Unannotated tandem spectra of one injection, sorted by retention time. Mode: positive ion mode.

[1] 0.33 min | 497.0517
358.0124	4
334.9956	67
316.9886	100
298.9732	4
274.9773	8
256.9728	6
244.9738	16
237.0281	3
232.9737	5
226.9635	12
219.0176	3
214.9630	47
196.9520	16
190.9625	2
189.0067	5
172.9523	8
170.9962	6
158.9960	4
154.9412	3
98.9752	2

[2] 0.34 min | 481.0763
342.0356	4
319.0190	39
301.0099	100
282.9965	5
263.0627	3
258.9996	10
240.9964	17
228.9973	17
216.9960	14
210.9849	4
203.0392	4
198.9854	65
185.0297	3
180.9738	6
173.0292	6
155.0198	3
143.0194	3

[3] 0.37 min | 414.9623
334.9957	77
316.9907	100
295.0291	4
274.9783	13
256.9705	12
244.9740	24
237.0279	5
232.9725	13
226.9621	19
219.0193	6
214.9630	80
196.9535	18
189.0071	8
177.0062	5
172.9529	19
170.9962	6
158.9966	7
154.9417	5
121.8531	4
110.9757	4
79.0989	4
76.0380	3

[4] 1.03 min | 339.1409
339.1416	100
107.8672	6
56.9126	5
56.0704	5
50.0250	5

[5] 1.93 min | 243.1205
243.1205	100
225.0437	6
219.0541	10
217.0738	24
201.0432	14
199.0634	22
197.1282	11
132.1021	9
123.0804	6
102.0915	21
86.0966	14
84.0444	11

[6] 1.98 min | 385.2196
385.2226	100
330.9023	6
231.1016	9
204.2213	6
167.0702	41

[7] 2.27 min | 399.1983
399.1962	100
99.1328	6
50.9610	5

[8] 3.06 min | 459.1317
311.0796	3
308.0808	3
285.0645	30
267.0540	100
232.0709	6
215.0223	23
197.0120	40
181.0379	10
179.0017	7
163.0277	40
145.0167	3
137.0122	4
133.0862	4
119.0014	9
100.9911	2
89.0597	10
87.0442	3
56.9653	6

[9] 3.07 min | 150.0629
150.0627	100
106.0365	70
105.0332	21
96.0522	2

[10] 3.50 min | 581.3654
581.3688	100
465.2846	14
403.1312	8
184.0731	14
184.0573	6
137.0596	7
105.0695	7
102.8816	6
91.9010	8
87.0443	10
67.0547	8

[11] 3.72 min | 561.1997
515.1951	2
341.0911	12
323.0802	100
313.0959	12
295.0852	41
237.0428	2
215.0224	21
197.0120	51
179.0012	7
89.0597	3

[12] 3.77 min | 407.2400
389.2336	46
349.2001	60
332.3415	41
295.0854	79
291.1574	74
215.0648	41
210.1201	44
197.0121	100
181.1603	42
163.1115	47
159.1173	50
153.0909	55
150.0999	95
149.0961	93
127.1121	41
125.0965	47
123.0420	47
121.1014	54
111.0803	47
107.0854	70
99.0441	43
97.0651	43
95.0854	85
93.0702	65

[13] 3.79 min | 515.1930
515.1864	6
399.1118	13
313.0966	19
295.0853	100
277.0757	4
237.0433	5
220.0266	3
215.0226	32
209.0697	6
207.0534	2
197.0121	84
191.0588	12
189.0433	11
179.0012	16
178.9871	3
149.0128	2
131.0015	4
112.0167	2
88.0503	2
56.9655	2

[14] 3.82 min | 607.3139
607.3112	3
585.8915	2
573.0818	2
472.6850	2
410.2210	5
387.2056	65
370.1958	2
369.1949	100
351.1846	25
333.1737	11
287.1166	8
269.1056	21
256.9721	2
251.0960	3
247.0856	7
241.1117	5
229.0742	19
81.0338	2

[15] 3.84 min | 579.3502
579.3531	100
463.2652	24
437.2498	10
379.2112	14
369.1957	11
355.1939	7
152.1836	8
149.9713	7
143.0850	7
127.0767	6
89.0596	9

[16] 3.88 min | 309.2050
309.2030	100
291.1949	17
273.1847	11
265.1775	5
205.1227	4
193.1218	4
175.1112	4
165.0908	3
155.1068	4
153.0907	3
151.1119	11
149.0961	3
145.1007	3
137.0959	5
135.0805	5
131.0851	3
125.0960	4
123.0803	6
121.1008	5
119.0851	4
111.0803	4
109.1009	4
109.0646	3
107.0856	7
105.0699	5
99.0804	10
99.0440	7
95.0857	7
95.0491	4
93.0698	7
91.0541	3
81.0701	6
79.0545	5
71.0858	8
71.0493	3
67.0544	4

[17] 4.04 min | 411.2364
411.2349	100
195.0992	9
183.1011	7
181.1229	6
179.8875	4
173.1164	5
167.1066	8
155.1063	8
151.1116	5
149.0593	10
137.0959	7
127.1119	6
125.0959	16
125.0593	5
123.0804	10
121.1009	10
119.0853	9
109.1009	7
107.0856	13
101.0596	7
99.0808	7
99.0442	6
97.1010	9
95.0855	5
93.0699	11
85.0652	7
83.0493	9
67.0546	8
59.0496	8
55.0547	5

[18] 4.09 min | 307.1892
307.1882	100
289.1792	20
271.1698	7
261.1850	9
209.1157	5
193.1223	11
191.1064	6
187.1114	4
163.1115	7
161.0960	4
149.0961	5
147.0804	4
145.1013	5
137.0959	5
135.1165	4
135.0805	5
123.0804	6
121.1007	4
121.0647	4
119.0853	5
109.0648	5
107.0855	5
107.0491	4
105.0696	4
99.0803	7
99.0441	5
95.0855	5
95.0489	4
93.0698	5
85.0648	6
81.0701	9
79.0545	4
71.0858	8
69.0702	5
67.0545	5
57.0703	4

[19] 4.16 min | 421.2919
403.2834	100
133.1015	60
123.0413	80
109.1007	47
109.0645	47
96.0399	35
95.0855	47
95.0498	37
94.9943	35
93.0701	44

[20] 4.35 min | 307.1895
307.1876	68
289.1798	60
271.1698	12
261.1839	14
209.1163	7
207.1011	12
205.1225	9
191.1065	73
177.1270	6
165.0906	35
163.1124	7
163.0756	6
155.1068	6
153.0910	6
151.0752	27
149.0961	7
149.0596	100
145.1014	6
135.0801	7
123.0803	48
121.0647	6
119.0857	6
111.0803	8
109.1012	7
109.0646	7
107.0855	11
105.0697	21
105.0335	33
99.0803	22
97.0647	6
95.0853	14
93.0697	12
81.0699	10
79.0544	8
71.0857	25
67.0545	7

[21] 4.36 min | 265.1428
265.1415	100
247.1690	12
247.1329	43
229.1223	14
215.0217	12
205.1228	33
197.0122	25
187.1115	39
165.0912	17
159.1171	16
149.0958	12
147.0800	21
145.1008	17
137.0961	16
135.0803	66
133.1011	13
123.0804	19
121.1010	20
119.0856	14
109.1011	23
109.0648	16
107.0854	23
105.0701	16
101.0596	25
99.0804	13
99.0439	22
97.0646	16
95.0854	37
95.0489	19
93.0698	21
85.0649	16
83.0492	13
81.0700	42
71.0856	17
67.0545	20
55.0547	17

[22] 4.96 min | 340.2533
340.2533	100
298.2745	2
171.8787	1
149.0602	2
109.8944	2
105.0340	2
95.0852	2
83.0859	2
69.9642	2
67.0543	2
60.0448	2
51.0372	1

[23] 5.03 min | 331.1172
275.1017	100
275.0717	2
269.2686	2
267.1249	3
260.0135	2
219.0393	42
201.0276	9
177.0285	43
165.0546	6
149.0590	9
144.9655	5
121.0276	3
109.1008	2
105.0331	3
95.0853	4
91.0539	4

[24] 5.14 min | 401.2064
401.2055	100
376.9972	1
345.1427	15
337.8616	1
289.0800	3
271.0708	5
179.1662	1
161.1314	1
132.8678	1
95.8937	1
92.9637	1
83.0857	1
75.9354	1

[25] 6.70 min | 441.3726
441.3788	100
423.3653	40
405.3516	46
313.2516	24
269.2261	15
235.1694	23
231.2109	33
217.1585	16
213.1638	19
205.1949	16
201.1640	18
199.1477	16
191.1793	26
189.1636	23
187.1480	19
177.1635	23
175.1481	24
173.1325	29
163.1482	28
161.1328	26
159.1167	27
149.1325	30
147.1169	15
137.1324	26
135.1167	43
133.1012	31
123.1167	48
121.1012	56
119.0854	40
111.1169	30
109.1012	79
107.0855	36
95.0855	95
83.0857	21
81.0700	42
69.0701	35

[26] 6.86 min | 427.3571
427.3607	100
409.3475	31
386.2390	17
269.1905	9
191.1064	21
185.1325	10
175.1117	15
173.0964	15
163.1481	9
161.1323	12
159.1168	15
149.1322	12
145.1014	14
137.1322	9
137.0957	11
135.1168	11
133.1010	10
131.0854	9
123.1166	12
121.1015	20
119.0856	9
111.1169	13
109.1011	32
107.0855	20
105.0697	9
97.1012	17
95.0855	46
95.0491	11
93.0699	19
85.1012	15
83.0856	20
81.0701	28
71.0858	16
69.0702	26
57.0704	19
55.0548	9

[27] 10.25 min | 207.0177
184.0015	14
165.9910	8
156.9907	7
133.9746	40
116.9718	5
115.9641	100

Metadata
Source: Homo sapiens
Instrument: Q Exactive
Study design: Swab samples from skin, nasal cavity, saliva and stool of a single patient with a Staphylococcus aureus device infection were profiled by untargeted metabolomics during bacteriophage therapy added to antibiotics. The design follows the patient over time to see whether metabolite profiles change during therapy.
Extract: ethanol-water (1:1)
Material: nasal cavity swab
Treatment: bacteriophage therapy with antibiotics
Time: day 11
Method: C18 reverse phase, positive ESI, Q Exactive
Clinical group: Staphylococcus aureus device infection
Title: Bacteriophage
